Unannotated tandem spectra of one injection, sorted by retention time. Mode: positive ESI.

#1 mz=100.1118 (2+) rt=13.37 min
55.055=0.46
59.061=0.03
83.085=1.00
89.002=0.02
98.007=0.02
100.112=0.43
117.959=0.01

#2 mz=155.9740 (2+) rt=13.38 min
70.958=0.33
72.937=0.10
88.968=0.11
90.948=0.07
111.984=0.35
129.995=0.10
132.958=0.89
150.969=1.00
155.974=0.09
173.985=0.05

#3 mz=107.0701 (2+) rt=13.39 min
52.675=0.02
63.044=0.06
64.927=0.05
78.037=0.03
79.054=0.03
89.060=1.00
91.054=0.04
105.347=0.03
107.073=0.05
116.271=0.03

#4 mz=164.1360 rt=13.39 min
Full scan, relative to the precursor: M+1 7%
57.070=0.02
58.073=0.04
72.937=0.23
89.060=0.03
90.063=0.02
90.948=0.19
99.948=0.06
108.958=0.02
113.964=1.00
131.974=0.44

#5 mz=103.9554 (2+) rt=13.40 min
56.050=0.01
62.929=1.00
121.966=0.14

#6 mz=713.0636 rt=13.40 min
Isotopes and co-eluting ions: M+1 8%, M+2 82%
71.037=0.19
73.034=0.05
177.043=0.86
179.040=1.00
181.037=0.19
283.049=0.05
285.046=0.14
287.043=0.10
338.050=0.06
340.046=0.06

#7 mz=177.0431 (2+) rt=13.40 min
91.620=0.03
94.899=0.09
94.901=0.08
112.910=0.04
116.972=0.06
118.967=0.12
135.926=0.55
149.023=0.02
153.937=1.00
171.947=0.11

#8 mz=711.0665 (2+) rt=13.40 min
71.037=0.14
73.034=0.02
88.063=0.08
177.043=1.00
179.040=0.71
181.038=0.07
264.268=0.07
283.049=0.12
285.046=0.14
338.049=0.06

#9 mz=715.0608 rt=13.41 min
71.037=0.15
73.034=0.07
88.064=0.06
177.043=0.65
179.040=1.00
181.037=0.36
264.268=0.05
283.050=0.05
285.046=0.12
287.043=0.13

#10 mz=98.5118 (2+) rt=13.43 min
57.045=0.07
72.937=0.10
77.999=0.08
81.070=0.02
87.004=1.00
90.948=0.09
96.009=0.17
108.958=0.04
113.964=0.59
131.974=0.17

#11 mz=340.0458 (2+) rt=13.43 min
59.061=0.50
71.037=0.83
73.034=1.00
108.032=0.46
149.941=0.62
167.738=0.46
179.040=0.52
233.081=0.49
261.916=0.48
302.642=0.58

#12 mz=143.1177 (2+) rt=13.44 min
57.070=0.01
59.061=0.05
71.060=0.06
84.081=0.03
85.065=0.01
96.081=0.03
102.091=0.03
125.107=0.24
126.091=0.01
143.118=1.00

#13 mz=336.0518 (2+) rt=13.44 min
58.065=0.38
71.037=1.00
115.075=0.29
115.693=0.31
163.977=0.54
177.043=0.33
229.502=0.30
249.186=0.30
249.209=0.30
314.807=0.34

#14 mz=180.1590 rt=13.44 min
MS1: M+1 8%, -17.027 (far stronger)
61.955=0.17
74.985=0.17
90.947=0.24
107.070=0.21
115.943=0.20
116.972=0.34
133.954=0.22
156.969=1.00
156.975=0.21
174.973=0.19

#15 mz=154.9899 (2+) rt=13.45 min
69.961=0.03
72.937=0.48
90.948=0.42
98.096=0.64
108.958=0.07
113.964=1.00
123.100=0.04
131.961=0.21
131.974=0.48
149.972=0.26

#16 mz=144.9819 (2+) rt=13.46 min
62.929=0.16
80.939=0.02
103.955=0.05
121.966=1.00
131.962=0.02
144.982=0.02

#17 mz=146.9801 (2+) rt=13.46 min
64.927=0.17
82.938=0.02
105.954=0.05
123.964=1.00
133.960=0.01
146.980=0.02

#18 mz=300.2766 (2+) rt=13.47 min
58.065=1.00
140.143=0.50
207.670=0.04
263.733=0.11
321.275=0.08
347.291=0.05
348.286=0.07
460.411=0.21
461.414=0.03
486.427=0.10

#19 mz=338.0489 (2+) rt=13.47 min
58.065=0.35
71.037=1.00
96.995=0.32
155.089=0.33
182.081=0.27
256.263=0.33
259.772=0.27
287.811=0.26
310.107=0.25
360.656=0.24

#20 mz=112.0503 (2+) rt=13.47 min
69.045=0.03
70.942=0.02
70.958=0.03
88.952=0.01
89.002=0.04
94.040=0.01
95.024=0.09
98.007=0.03
112.050=1.00
117.959=0.01

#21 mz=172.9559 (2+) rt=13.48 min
58.065=0.12
59.069=0.07
74.060=0.34
90.903=0.54
108.914=0.08
131.930=0.76
149.940=1.00
156.129=0.03
156.138=0.04
167.951=0.05

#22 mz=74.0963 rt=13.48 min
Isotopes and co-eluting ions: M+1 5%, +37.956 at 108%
56.050=0.01
74.096=1.00

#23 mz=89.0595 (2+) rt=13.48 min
72.937=0.32
74.998=0.18
75.496=0.15
84.003=0.10
86.505=0.10
87.004=1.00
89.060=0.22
90.948=0.38
96.009=0.14
108.958=0.22

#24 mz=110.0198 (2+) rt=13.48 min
66.491=0.02
72.937=0.02
75.496=0.01
77.999=0.08
86.506=0.06
87.004=1.00
87.506=0.02
90.948=0.03
96.009=0.18
113.964=0.25

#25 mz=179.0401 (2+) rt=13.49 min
96.896=0.23
105.070=0.03
114.907=0.05
118.967=0.06
137.082=0.04
137.923=0.59
151.039=0.04
155.933=1.00
164.040=0.05
173.944=0.06

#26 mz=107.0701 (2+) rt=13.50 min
62.966=0.03
63.044=0.04
89.060=1.00
91.054=0.05
97.604=0.04
98.067=0.03
104.210=0.04
107.070=0.04
108.768=0.03
109.731=0.03

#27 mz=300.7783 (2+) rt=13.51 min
58.065=1.00
140.143=0.46
141.147=0.06
263.733=0.07
264.234=0.06
321.275=0.07
347.291=0.05
460.411=0.16
461.414=0.08
486.427=0.06

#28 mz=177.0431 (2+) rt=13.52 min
94.899=0.10
94.901=0.07
112.910=0.05
116.972=0.10
118.967=0.10
135.926=0.47
153.937=1.00
159.048=0.02
171.947=0.12
174.647=0.01

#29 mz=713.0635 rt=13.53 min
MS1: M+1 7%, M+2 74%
71.037=0.17
73.034=0.05
88.063=0.07
177.043=0.83
179.040=1.00
181.037=0.20
283.049=0.07
285.047=0.14
287.044=0.11
338.049=0.06

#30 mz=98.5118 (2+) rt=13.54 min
56.965=0.05
57.045=0.08
72.937=0.08
77.999=0.11
87.004=1.00
90.948=0.12
96.009=0.17
108.958=0.05
113.964=0.56
131.974=0.23

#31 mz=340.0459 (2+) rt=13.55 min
71.037=1.00
73.034=0.44
98.083=0.44
127.888=0.48
199.419=0.47
260.636=0.46
266.107=0.52
292.660=0.46
328.123=0.52
361.459=0.47

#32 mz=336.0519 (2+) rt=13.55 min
58.065=0.74
71.037=1.00
96.273=0.75
110.507=0.74
111.438=0.90
130.178=0.78
148.375=0.81
156.479=0.75
191.572=0.79
337.594=0.84

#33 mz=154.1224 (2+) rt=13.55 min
55.054=0.10
71.940=0.11
79.054=0.10
81.057=0.10
81.070=0.11
96.081=0.18
122.096=0.32
130.963=0.13
148.973=0.21
154.122=1.00

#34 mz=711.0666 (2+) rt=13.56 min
71.037=0.14
73.034=0.05
88.064=0.05
177.043=1.00
179.040=0.79
181.038=0.07
283.049=0.12
285.047=0.14
287.043=0.06
338.049=0.08

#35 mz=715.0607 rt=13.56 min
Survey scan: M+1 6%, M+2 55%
71.037=0.16
73.034=0.06
88.063=0.07
177.043=0.55
179.040=1.00
181.037=0.41
285.047=0.13
287.043=0.12
338.050=0.04
340.047=0.06

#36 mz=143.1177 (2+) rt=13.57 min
57.070=0.01
59.061=0.05
71.060=0.05
84.081=0.03
85.065=0.02
96.081=0.03
102.091=0.03
125.107=0.21
126.091=0.01
143.118=1.00

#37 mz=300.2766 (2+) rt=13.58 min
58.065=1.00
140.143=0.50
207.670=0.03
263.733=0.10
321.275=0.08
347.291=0.07
348.286=0.06
460.411=0.22
461.414=0.04
486.427=0.10

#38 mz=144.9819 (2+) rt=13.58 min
62.929=0.16
80.939=0.02
103.955=0.05
121.966=1.00
126.972=0.01
131.962=0.01
144.982=0.02

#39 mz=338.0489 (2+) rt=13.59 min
58.065=0.20
71.037=1.00
96.995=0.19
177.044=0.18
182.082=0.27
183.085=0.47
256.264=0.20
334.114=0.13
342.145=0.13
360.540=0.15

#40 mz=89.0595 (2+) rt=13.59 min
72.937=0.31
74.998=0.20
75.496=0.18
77.999=0.10
84.501=0.09
87.004=1.00
89.060=0.18
90.948=0.36
96.009=0.13
108.958=0.27

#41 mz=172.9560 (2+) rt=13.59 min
58.065=0.04
74.060=0.19
83.086=0.01
90.903=0.56
108.914=0.08
131.930=0.79
131.961=0.01
149.940=1.00
156.138=0.03
167.951=0.04

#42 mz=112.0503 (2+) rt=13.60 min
69.045=0.03
70.942=0.01
70.958=0.01
88.952=0.01
89.002=0.03
94.040=0.01
95.024=0.09
98.007=0.03
112.050=1.00
117.959=0.01

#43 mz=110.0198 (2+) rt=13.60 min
66.491=0.02
72.937=0.02
75.496=0.01
77.999=0.13
86.506=0.03
87.004=1.00
87.506=0.03
90.948=0.03
96.009=0.12
113.964=0.25

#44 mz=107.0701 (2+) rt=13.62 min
53.524=0.03
57.754=0.03
63.044=0.08
64.194=0.03
79.054=0.03
89.060=1.00
94.798=0.03
100.747=0.03
100.946=0.04
107.070=0.04

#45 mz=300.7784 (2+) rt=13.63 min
58.065=1.00
140.143=0.45
141.147=0.06
263.733=0.09
264.234=0.05
321.275=0.07
348.286=0.06
460.411=0.15
461.414=0.08
486.427=0.07

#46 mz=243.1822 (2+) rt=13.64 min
62.060=0.16
81.070=0.09
84.081=0.03
102.091=1.00
123.117=0.32
128.107=0.04
243.183=0.04
302.195=0.33
303.199=0.03
424.305=0.05

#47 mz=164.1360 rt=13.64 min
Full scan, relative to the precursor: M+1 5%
57.070=0.07
58.073=0.05
72.937=0.26
89.060=0.04
90.063=0.05
90.948=0.15
99.948=0.06
100.021=0.04
113.964=1.00
131.974=0.42

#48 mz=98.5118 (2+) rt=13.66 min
57.045=0.08
72.937=0.09
77.999=0.13
86.505=0.05
87.004=1.00
90.948=0.11
96.009=0.17
108.958=0.07
113.964=0.57
131.974=0.24

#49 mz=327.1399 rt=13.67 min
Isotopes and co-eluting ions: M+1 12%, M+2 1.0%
59.061=1.00
137.046=0.04

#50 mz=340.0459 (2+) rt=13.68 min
59.061=0.86
71.037=0.95
73.034=1.00
98.251=0.43
103.726=0.43
108.293=0.43
192.453=0.49
219.992=0.43
224.719=0.48
296.973=0.43

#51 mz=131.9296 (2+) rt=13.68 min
62.929=0.19
88.004=0.09
89.002=0.03
90.903=1.00
97.009=0.07
108.914=0.20
121.966=0.13
126.924=0.06
131.930=0.11
149.940=0.21

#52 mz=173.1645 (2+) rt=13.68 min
56.050=0.03
74.060=1.00
83.085=0.05
90.903=0.12
100.076=0.04
131.930=0.19
138.128=0.02
149.940=0.19
156.138=0.14
173.165=0.80

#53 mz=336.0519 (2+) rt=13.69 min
71.037=0.67
86.096=1.00
87.100=0.21
145.689=0.18
152.156=0.18
213.091=0.17
252.355=0.18
281.958=0.18
352.642=0.18
359.736=0.18

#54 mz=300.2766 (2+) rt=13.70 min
58.065=1.00
140.143=0.51
207.670=0.04
263.733=0.10
321.275=0.09
347.291=0.06
348.286=0.07
460.412=0.23
461.415=0.04
486.428=0.09

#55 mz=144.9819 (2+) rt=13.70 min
62.929=0.16
80.939=0.02
103.955=0.05
121.966=1.00
126.972=0.02
131.962=0.01
144.982=0.02

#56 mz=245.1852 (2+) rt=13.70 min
86.096=1.00
132.102=0.03

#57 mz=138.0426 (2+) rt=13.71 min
95.043=0.04
111.038=0.05
120.039=0.05
138.043=1.00

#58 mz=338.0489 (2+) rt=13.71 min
71.037=1.00
73.034=0.21
86.096=0.31
96.995=0.31
154.086=0.18
182.081=0.30
186.475=0.16
186.993=0.21
256.262=0.22
296.830=0.17

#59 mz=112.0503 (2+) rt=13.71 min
69.045=0.03
70.958=0.01
89.002=0.02
94.040=0.01
95.024=0.09
98.007=0.01
112.050=1.00
117.959=0.01

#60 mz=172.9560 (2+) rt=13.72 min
56.050=0.02
74.060=1.00
83.085=0.05
84.081=0.02
90.903=0.14
100.076=0.04
131.930=0.26
138.128=0.02
149.940=0.23
156.138=0.11

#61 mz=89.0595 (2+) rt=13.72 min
72.937=0.34
74.998=0.30
75.496=0.16
84.003=0.15
86.506=0.12
87.004=1.00
89.060=0.27
90.948=0.43
96.009=0.19
108.958=0.32

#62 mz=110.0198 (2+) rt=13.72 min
55.029=0.03
72.937=0.02
77.999=0.12
82.040=0.04
86.505=0.06
87.004=1.00
87.506=0.02
90.948=0.02
96.009=0.14
113.964=0.25

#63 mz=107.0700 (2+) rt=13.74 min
55.675=0.03
63.044=0.06
79.751=0.03
83.084=0.03
89.060=1.00
91.054=0.03
98.489=0.03
104.212=0.03
114.900=0.03
119.285=0.03

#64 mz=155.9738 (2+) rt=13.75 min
70.958=0.30
72.937=0.10
88.968=0.11
90.948=0.07
111.984=0.31
129.995=0.08
132.958=0.82
150.969=1.00
155.974=0.08
173.985=0.06

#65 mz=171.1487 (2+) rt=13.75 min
58.065=0.51
72.044=0.15
81.070=0.07
89.071=0.23
96.081=0.09
98.096=0.08
112.095=0.06
147.945=0.11
154.122=0.21
171.149=1.00

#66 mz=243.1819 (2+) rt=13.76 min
62.060=0.14
81.070=0.10
84.081=0.04
95.085=0.02
102.091=1.00
103.095=0.03
123.117=0.31
128.107=0.04
169.101=0.02
225.163=0.03

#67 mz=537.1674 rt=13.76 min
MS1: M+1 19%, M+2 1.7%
137.046=1.00

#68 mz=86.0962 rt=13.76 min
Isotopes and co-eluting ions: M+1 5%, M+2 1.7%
69.070=0.05
86.096=1.00

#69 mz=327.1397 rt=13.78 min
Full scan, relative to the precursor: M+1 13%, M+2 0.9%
59.061=1.00
137.046=0.04

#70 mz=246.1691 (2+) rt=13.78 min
57.070=0.04
60.081=0.07
62.060=0.04
73.028=0.04
85.028=1.00
86.096=0.13
87.100=0.09
102.091=0.17
187.096=0.12
246.170=0.10

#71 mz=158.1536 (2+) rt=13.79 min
57.070=0.02
58.065=0.22
85.065=0.02
102.091=0.04
116.972=0.09
123.117=0.05
131.995=0.01
134.959=0.01
152.969=0.03
158.154=1.00

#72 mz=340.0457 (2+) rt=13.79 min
59.061=0.55
71.037=1.00
73.034=0.57
87.376=0.24
88.423=0.24
179.041=0.33
183.138=0.31
187.236=0.26
298.860=0.26
307.256=0.25

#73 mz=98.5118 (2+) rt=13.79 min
57.045=0.06
72.937=0.09
75.496=0.05
77.999=0.12
82.065=0.10
87.004=1.00
90.948=0.10
96.009=0.15
113.964=0.56
131.974=0.23

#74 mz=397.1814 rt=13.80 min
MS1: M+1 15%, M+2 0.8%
82.065=0.04
129.102=0.62
137.046=1.00

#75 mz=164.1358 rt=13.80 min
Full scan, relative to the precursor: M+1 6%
57.070=0.03
58.073=0.04
72.937=0.23
89.060=0.02
90.063=0.03
90.948=0.18
99.948=0.05
108.958=0.03
113.964=1.00
131.974=0.46

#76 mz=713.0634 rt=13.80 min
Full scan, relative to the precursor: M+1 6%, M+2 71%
71.037=0.17
73.034=0.04
88.063=0.09
177.043=0.83
179.040=1.00
181.037=0.25
283.050=0.05
285.046=0.14
287.044=0.08
338.049=0.05

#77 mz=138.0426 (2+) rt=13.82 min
95.043=0.03
111.038=0.05
120.039=0.04
138.043=1.00

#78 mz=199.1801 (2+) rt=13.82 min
58.065=0.39
84.081=0.29
116.972=0.10
123.117=0.57
126.091=0.92
131.995=0.04
157.974=0.02
175.985=0.07
182.154=0.28
199.180=1.00

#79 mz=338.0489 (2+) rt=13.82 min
71.037=1.00
73.034=0.23
96.995=0.21
154.086=0.31
155.090=0.27
177.043=0.19
182.081=0.40
183.085=0.57
273.806=0.19
356.189=0.21

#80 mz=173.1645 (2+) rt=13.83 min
74.060=1.00
83.085=0.05
90.903=0.42
100.076=0.05
108.914=0.06
131.930=0.54
149.940=0.72
156.138=0.13
167.951=0.03
173.165=0.84

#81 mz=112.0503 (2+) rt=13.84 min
69.045=0.03
70.942=0.02
70.958=0.03
88.952=0.02
88.968=0.02
89.002=0.08
95.024=0.09
98.007=0.06
112.050=1.00
117.959=0.02

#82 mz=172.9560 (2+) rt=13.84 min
56.050=0.03
74.060=1.00
83.085=0.05
90.903=0.51
100.076=0.05
108.914=0.09
131.930=0.70
149.940=1.00
156.138=0.13
167.951=0.04

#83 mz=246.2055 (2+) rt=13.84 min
60.081=0.08
62.060=0.08
73.028=0.11
85.028=1.00
86.096=0.21
87.100=0.14
102.091=0.38
123.117=0.04
187.096=0.12
246.206=0.34

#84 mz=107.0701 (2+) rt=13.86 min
56.180=0.03
63.044=0.08
89.060=1.00
91.832=0.03
92.583=0.04
94.209=0.03
100.628=0.03
107.070=0.03
112.735=0.03
119.299=0.03

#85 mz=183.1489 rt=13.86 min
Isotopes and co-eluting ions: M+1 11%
138.128=1.00
183.149=0.07

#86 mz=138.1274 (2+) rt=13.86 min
95.043=0.08
107.085=0.04
109.101=0.05
111.038=0.10
120.039=0.10
138.128=1.00

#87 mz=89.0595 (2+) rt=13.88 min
72.937=0.30
74.998=0.25
75.496=0.14
84.003=0.16
86.506=0.11
87.004=1.00
89.060=0.27
90.948=0.35
96.009=0.20
108.958=0.22

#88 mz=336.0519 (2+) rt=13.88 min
56.050=0.14
63.088=0.12
71.037=0.50
86.096=1.00
87.100=0.44
104.053=0.54
163.977=0.12
188.071=0.83
218.806=0.12
330.981=0.14

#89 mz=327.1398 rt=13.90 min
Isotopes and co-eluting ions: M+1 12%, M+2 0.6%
59.061=1.00
137.046=0.04

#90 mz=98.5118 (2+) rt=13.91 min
57.045=0.09
72.937=0.08
75.496=0.05
77.999=0.08
87.004=1.00
90.948=0.09
96.009=0.21
108.958=0.07
113.964=0.53
131.974=0.27

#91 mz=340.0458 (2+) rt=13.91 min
59.061=0.03
71.037=0.06
72.081=1.00
73.034=0.01
86.096=0.02
91.623=0.02
137.046=0.37
181.496=0.01
192.568=0.01
227.101=0.01

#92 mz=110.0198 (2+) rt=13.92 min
55.029=0.03
77.999=0.13
82.040=0.04
86.506=0.05
87.004=1.00
87.506=0.03
90.948=0.03
96.009=0.13
113.964=0.25
131.974=0.12

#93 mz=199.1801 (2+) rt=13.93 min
58.065=0.39
84.081=0.27
116.972=0.21
123.117=0.56
126.091=1.00
131.995=0.09
157.974=0.06
175.985=0.20
182.154=0.29
199.180=0.96

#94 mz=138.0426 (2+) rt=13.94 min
95.043=0.02
111.038=0.04
120.039=0.05
138.043=1.00

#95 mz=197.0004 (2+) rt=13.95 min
70.958=0.15
88.968=0.06
90.948=0.04
111.984=0.66
129.995=0.23
132.958=0.67
138.128=0.25
150.969=1.00
155.974=0.76
173.985=0.68

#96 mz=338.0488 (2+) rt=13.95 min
56.050=0.54
71.037=0.57
86.096=0.31
87.100=0.19
106.049=0.65
154.086=0.40
155.090=0.40
182.081=0.50
183.085=0.40
188.070=1.00

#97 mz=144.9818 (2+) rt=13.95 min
62.929=0.16
80.939=0.02
103.955=0.04
121.966=1.00
126.972=0.01
144.982=0.03

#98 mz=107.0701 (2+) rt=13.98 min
50.072=0.03
63.044=0.04
71.406=0.02
75.047=0.02
89.060=1.00
89.982=0.02
91.723=0.03
94.004=0.03
107.070=0.03
110.204=0.03

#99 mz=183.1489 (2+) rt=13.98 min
138.128=1.00
183.149=0.06

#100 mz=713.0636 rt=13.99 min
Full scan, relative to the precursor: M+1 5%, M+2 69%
71.037=0.14
73.034=0.05
88.063=0.07
177.043=0.89
179.040=1.00
181.038=0.20
264.268=0.06
283.049=0.09
285.046=0.16
287.043=0.09

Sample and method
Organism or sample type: Mus musculus
Mass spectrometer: Thermo Exactive Plus Orbitrap
This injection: method: HILIC, positive mode; treatment: cystine starvation plus LPS; material: bone marrow-derived macrophages; time: 9 h; genotype: wild type; chromatography: HILIC; XBridge BEH Amide (150 x 2.1mm, 2.5um)
Title: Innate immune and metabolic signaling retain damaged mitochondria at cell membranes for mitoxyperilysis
